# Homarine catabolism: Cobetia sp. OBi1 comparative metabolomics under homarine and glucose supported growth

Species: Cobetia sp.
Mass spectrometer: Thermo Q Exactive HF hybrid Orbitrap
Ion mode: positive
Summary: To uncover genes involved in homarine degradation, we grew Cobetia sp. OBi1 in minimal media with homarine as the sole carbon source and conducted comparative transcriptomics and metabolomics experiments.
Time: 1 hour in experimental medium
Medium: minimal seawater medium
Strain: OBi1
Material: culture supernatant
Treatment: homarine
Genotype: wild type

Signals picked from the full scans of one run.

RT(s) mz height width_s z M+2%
846 240.143 2.2e4 130 - -
846 161.971 2.1e4 10 - -
847 221.008 1.1e5 20 - -
847 139.988 8.8e4 22 - -
847 695.915 8.3e4 9 - -
847 350.932 6.1e4 15 - -
847 363.016 4.6e4 8 - -
847 593.004 4.4e4 7 - -
847 478.010 4.1e4 7 - -
847 466.927 4.1e4 11 - -
847 234.186 3.4e4 7 - -
847 294.976 2.9e4 19 - -
847 333.969 2.8e4 18 - -
847 368.943 2.6e4 10 - -
847 149.082 1.9e4 21 - -
848 137.983 8.5e4 19 - -
848 203.998 4.6e4 23 - -
848 393.956 4.2e4 14 - -
848 700.870 3.8e4 9 - -
848 810.907 3.5e4 7 - -
848 472.879 2.7e4 16 - -
848 707.998 2.4e4 7 - -
848 596.898 2.2e4 9 - -
848 293.098 2.1e4 12 - -
848 186.055 2.0e4 16 - -
849 467.923 5.4e4 12 - -
849 292.942 5.2e4 18 - -
849 582.916 3.7e4 10 - -
849 585.876 3.6e4 13 - -
849 278.962 2.9e4 18 - -
849 301.049 1.9e4 11 - -
849 105.045 3.8e4 6 - -
849 139.087 2.2e4 141 - -
849 277.966 2.1e4 15 - -
849 100.040 1.9e4 78 - -
850 470.882 8.9e4 16 - -
850 494.869 3.7e4 15 - -
850 323.057 3.7e4 32 - -
850 486.858 2.4e4 16 - -
851 396.914 7.2e4 19 1 27
851 420.902 3.7e4 20 1 -
851 518.953 3.1e4 15 - -
851 183.965 2.7e4 15 - -
852 368.099 1.8e5 432 - -
852 101.072 8.9e4 223 - -
852 270.148 4.5e4 27 - -
852 475.837 3.0e4 19 - -
852 284.197 2.1e4 28 - -
852 403.959 2.1e4 8 - -
852 141.114 2.1e4 35 - -
853 142.939 1.0e5 13 - -
853 94.547 4.1e4 21 - -
853 281.920 3.4e4 7 - -
853 384.935 3.1e4 10 - -
853 297.898 2.3e4 7 - -
853 113.060 2.1e4 43 - -
853 155.107 1.9e4 15 - -
854 322.947 8.1e4 9 - -
854 401.870 5.2e4 8 - -
854 303.902 3.1e4 7 - -
854 226.977 2.4e4 16 - -
854 338.924 2.2e4 27 - -
854 442.884 2.2e4 6 - -
855 224.979 1.7e5 13 - -
855 240.957 3.4e4 10 - -
855 258.955 2.1e4 10 - -
855 299.931 1.9e4 9 - -
856 299.982 2.2e4 15 - -
856 211.170 2.1e4 62 - -
857 122.007 1.2e5 6 - -
857 223.945 6.6e4 13 - -
857 164.921 4.4e4 11 - -
857 284.004 3.3e4 15 - -
857 129.103 2.9e4 95 - -
857 341.104 2.6e4 32 - -
857 298.948 2.0e4 12 - -
858 266.006 2.0e4 17 - -
858 134.072 1.9e4 46 - -
859 282.970 4.3e4 12 1 -
859 119.082 3.5e4 27 - -
859 222.911 1.9e4 14 - -
859 359.139 1.9e4 120 - -
860 272.970 4.6e4 31 - -
860 89.108 3.1e4 39 - -
861 84.058 2.3e4 49 - -
863 180.109 2.6e4 51 - -
863 281.936 1.9e4 14 - -
865 101.108 3.9e4 51 - -
866 259.009 2.6e4 29 - -
867 120.973 7.0e4 51 - -
867 209.154 1.9e4 15 - -
867 249.103 1.9e4 128 - -
868 179.997 2.0e4 13 - -
868 95.050 7.5e4 12 - -
870 64.017 1.7e5 73 - -
870 302.102 3.6e4 43 - -
870 199.006 2.6e4 88 - -
873 66.035 2.1e4 62 - -
874 94.547 2.5e4 4 - -
874 181.048 2.0e4 85 - -
